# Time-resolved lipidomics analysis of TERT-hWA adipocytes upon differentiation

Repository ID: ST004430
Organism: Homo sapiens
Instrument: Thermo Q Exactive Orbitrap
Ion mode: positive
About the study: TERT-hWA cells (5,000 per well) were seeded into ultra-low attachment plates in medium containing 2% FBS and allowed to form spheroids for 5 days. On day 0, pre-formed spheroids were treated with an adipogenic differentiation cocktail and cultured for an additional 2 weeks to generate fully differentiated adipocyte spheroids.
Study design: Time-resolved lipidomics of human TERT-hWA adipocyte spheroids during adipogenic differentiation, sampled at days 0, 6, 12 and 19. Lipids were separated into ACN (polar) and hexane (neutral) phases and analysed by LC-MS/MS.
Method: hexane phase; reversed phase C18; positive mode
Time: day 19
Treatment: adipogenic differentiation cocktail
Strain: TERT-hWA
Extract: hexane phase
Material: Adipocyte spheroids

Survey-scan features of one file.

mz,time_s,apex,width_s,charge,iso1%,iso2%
371.8851,1354,4.9e4,30,-,-,-
614.8195,1357,1.3e5,313,-,-,-
334.8375,1357,5.5e4,27,-,-,-
368.2650,1357,5.0e4,46,-,-,-
369.2982,1357,4.7e4,52,-,-,-
319.2847,1359,5.7e4,25,-,-,-
752.7921,1362,6.4e4,147,-,-,-
274.2016,1362,5.6e4,103,-,-,-
320.2438,1362,4.9e4,22,-,-,-
480.1584,1362,4.6e4,16,-,-,-
344.1048,1365,7.9e4,720,-,-,-
286.2018,1365,4.7e4,30,-,-,-
264.9287,1367,6.6e4,246,-,-,-
777.8140,1367,5.8e4,104,-,-,-
311.2207,1367,4.4e4,16,-,-,-
316.2123,1367,4.4e4,38,-,-,-
304.3004,1370,4.2e4,19,-,-,-
504.8491,1373,5.6e4,330,-,-,-
328.2485,1373,5.0e4,16,-,-,-
432.2814,1373,4.4e4,33,-,-,-
762.8214,1373,4.1e4,30,-,-,-
963.8373,1376,2.1e5,22,1,71,23
866.8187,1376,5.8e4,16,-,-,-
429.8442,1376,4.8e4,46,-,-,-
694.8331,1378,6.7e4,273,-,-,-
841.7639,1381,7.1e4,11,-,-,-
372.1366,1381,4.4e4,46,-,-,-
672.7784,1384,4.1e4,14,-,-,-
953.7950,1389,1.2e5,19,1,68,-
317.1946,1389,4.5e4,25,-,-,-
334.1865,1389,4.2e4,25,-,-,-
576.5361,1392,1.9e5,318,-,-,-
810.7529,1392,4.5e4,36,-,-,-
641.8387,1395,8.6e4,313,-,-,-
389.2545,1395,5.1e4,19,-,-,-
308.2074,1395,5.0e4,87,-,-,-
332.3317,1395,4.4e4,28,-,-,-
538.8006,1398,6.4e4,300,-,-,-
385.2924,1400,6.3e4,181,-,-,-
322.2230,1400,4.4e4,52,-,-,-
285.9651,1400,4.2e4,44,-,-,-
577.5396,1403,7.7e4,339,-,-,-
378.2131,1403,4.1e4,19,-,-,-
927.7790,1411,8.8e4,16,-,-,-
287.9619,1411,4.4e4,27,-,-,-
309.1680,1411,3.9e4,38,-,-,-
304.3003,1414,4.7e4,114,-,-,-
276.2175,1414,4.1e4,22,-,-,-
515.8926,1417,1.5e5,315,-,-,-
341.2672,1417,4.2e4,60,-,-,-
422.2905,1422,4.9e4,46,-,-,-
298.2461,1422,4.0e4,27,-,-,-
553.1985,1425,4.6e4,33,-,-,-
368.2649,1425,4.3e4,30,-,-,-
568.3262,1425,4.2e4,22,-,-,-
369.2979,1425,4.1e4,22,-,-,-
991.8679,1428,1.2e5,16,1,60,-
986.9126,1428,1.2e5,19,1,73,-
320.2435,1428,4.3e4,22,-,-,-
880.8335,1430,1.8e5,22,1,61,-
885.7893,1430,1.4e5,16,1,51,-
481.2850,1430,1.1e5,647,-,-,-
330.2642,1430,4.3e4,43,-,-,-
762.8216,1430,4.1e4,22,-,-,-
271.0332,1433,6.0e4,235,-,-,-
326.3422,1433,4.4e4,44,-,-,-
389.3465,1433,4.1e4,25,-,-,-
499.9056,1436,6.3e4,198,-,-,-
507.8601,1436,3.8e4,27,-,-,-
981.8249,1438,9.3e4,14,-,-,-
291.1938,1441,5.8e4,323,-,-,-
606.7881,1441,5.3e4,174,-,-,-
389.2544,1441,4.3e4,32,-,-,-
576.3692,1441,3.8e4,19,-,-,-
317.1153,1447,1.6e5,294,-,-,-
434.7810,1447,5.7e4,87,-,-,-
454.2934,1447,5.4e4,223,-,-,-
541.4513,1447,4.7e4,57,-,-,-
531.4781,1452,5.0e4,70,-,-,-
568.3257,1452,4.4e4,38,-,-,-
680.8678,1455,4.7e4,16,-,-,-
432.2815,1455,4.4e4,51,-,-,-
336.2022,1455,4.1e4,46,-,-,-
291.8718,1457,5.3e4,76,-,-,-
674.7757,1457,4.8e4,87,-,-,-
588.5531,1460,5.9e4,302,-,-,-
341.2669,1460,4.6e4,32,-,-,-
751.5629,1460,3.4e4,48,-,-,-
939.8368,1463,2.7e5,19,1,72,27
446.8885,1463,5.2e4,91,-,-,-
516.4272,1463,4.7e4,49,-,-,-
317.1361,1463,4.5e4,65,-,-,-
328.2486,1463,4.5e4,41,-,-,-
488.9565,1465,6.5e4,201,-,-,-
699.7977,1465,4.4e4,27,-,-,-
334.1864,1468,5.0e4,54,-,-,-
257.2114,1468,4.2e4,38,-,-,-
351.0998,1471,1.6e5,294,-,-,-
368.2647,1471,4.0e4,16,-,-,-
283.1156,1474,4.7e4,24,-,-,-
281.1365,1474,4.0e4,24,-,-,-
672.7784,1476,5.3e4,103,-,-,-
434.7808,1479,5.1e4,75,-,-,-
363.3111,1479,4.2e4,57,-,-,-
507.8600,1479,4.1e4,30,-,-,-
553.1983,1479,4.0e4,54,-,-,-
287.1475,1479,3.9e4,32,-,-,-
297.1685,1479,3.8e4,19,-,-,-
332.3316,1482,4.7e4,81,-,-,-
478.9278,1482,4.0e4,21,-,-,-
410.9402,1484,3.9e4,24,-,-,-
430.2443,1487,1.0e5,302,-,-,-
993.8836,1487,6.4e4,22,1,69,-
908.8656,1487,5.7e4,27,-,-,-
258.1704,1487,5.0e4,13,-,-,-
369.2979,1487,4.1e4,40,-,-,-
988.9282,1490,8.2e4,24,1,87,-
326.3419,1490,4.6e4,16,-,-,-
356.3891,1492,4.8e4,143,-,-,-
399.1785,1492,4.5e4,35,-,-,-
457.3506,1492,4.1e4,32,-,-,-
463.1316,1495,5.1e4,104,-,-,-
269.0746,1498,6.6e4,303,-,-,-
406.7859,1498,4.7e4,22,-,-,-
274.1887,1498,4.3e4,24,-,-,-
670.8381,1500,5.7e4,142,-,-,-
389.3464,1500,5.1e4,110,-,-,-
702.5375,1500,4.6e4,70,-,-,-
832.2417,1500,4.0e4,32,-,-,-
352.2342,1506,5.3e4,19,-,-,-
371.1016,1506,4.3e4,19,-,-,-
310.9133,1506,4.0e4,35,-,-,-
384.3476,1508,5.0e4,35,-,-,-
281.1364,1508,4.9e4,37,-,-,-
270.9781,1511,6.7e4,374,-,-,-
385.1544,1511,6.0e4,261,-,-,-
309.1313,1511,4.4e4,21,-,-,-
309.1677,1511,4.3e4,16,-,-,-
962.9124,1514,1.7e5,19,1,66,-
967.8680,1514,1.3e5,19,1,75,-
563.8224,1514,7.0e4,284,-,-,-
602.8508,1514,6.8e4,215,-,-,-
571.4359,1517,5.5e4,229,-,-,-
470.3333,1517,4.3e4,32,-,-,-
330.2642,1519,4.2e4,21,-,-,-
429.3196,1522,6.1e4,275,-,-,-
365.9196,1522,6.0e4,16,-,-,-
560.5217,1522,5.9e4,297,-,-,-
290.1602,1522,3.7e4,21,-,-,-
300.2170,1525,5.1e4,37,-,-,-
317.1361,1527,4.5e4,24,-,-,-
751.5627,1527,4.1e4,11,-,-,-
439.8725,1530,5.8e4,281,-,-,-
361.8564,1530,4.2e4,29,-,-,-
413.3235,1530,4.2e4,51,-,-,-
699.7974,1530,4.2e4,21,-,-,-
402.3584,1533,4.9e4,168,-,-,-
456.2304,1533,4.0e4,19,-,-,-
317.1942,1535,4.7e4,24,-,-,-
283.1756,1538,5.7e4,97,-,-,-
316.2122,1538,4.3e4,107,-,-,-
612.8795,1541,7.0e4,240,-,-,-
585.3763,1541,4.1e4,62,-,-,-
524.8346,1543,6.2e4,69,-,-,-
553.1983,1543,5.3e4,22,-,-,-
258.2069,1543,4.3e4,29,-,-,-
422.2904,1546,5.0e4,51,-,-,-
278.2693,1549,4.7e4,174,-,-,-
281.2110,1551,4.5e4,29,-,-,-
666.6879,1551,4.5e4,43,-,-,-
258.1705,1551,4.3e4,70,-,-,-
425.9069,1551,4.3e4,83,-,-,-
478.9277,1551,3.6e4,19,-,-,-
320.2435,1554,5.0e4,115,-,-,-
371.8850,1559,5.1e4,218,-,-,-
339.1418,1559,4.6e4,129,-,-,-
330.2641,1559,4.5e4,85,-,-,-
513.3717,1562,6.7e4,582,-,-,-
462.1473,1562,6.0e4,240,-,-,-
631.8100,1562,5.8e4,235,-,-,-
279.1939,1562,4.5e4,24,-,-,-
355.2821,1565,6.0e4,155,-,-,-
305.1724,1565,5.8e4,351,-,-,-
606.7878,1565,4.9e4,91,-,-,-
293.1365,1565,4.4e4,35,-,-,-
377.2690,1565,4.4e4,43,-,-,-
276.2174,1567,4.8e4,131,-,-,-
277.2159,1567,3.8e4,29,-,-,-
384.3474,1570,4.6e4,53,-,-,-
266.8500,1570,4.0e4,29,-,-,-
310.2005,1573,6.1e4,56,-,-,-
272.2224,1573,5.1e4,181,-,-,-
336.9026,1573,4.6e4,45,-,-,-
307.2252,1573,4.5e4,13,-,-,-
297.2791,1573,4.5e4,21,-,-,-
702.5376,1573,4.4e4,29,-,-,-
468.8727,1573,4.2e4,13,-,-,-
536.8036,1575,6.8e4,305,-,-,-
359.2051,1578,4.1e4,32,-,-,-
470.3334,1581,5.5e4,32,-,-,-
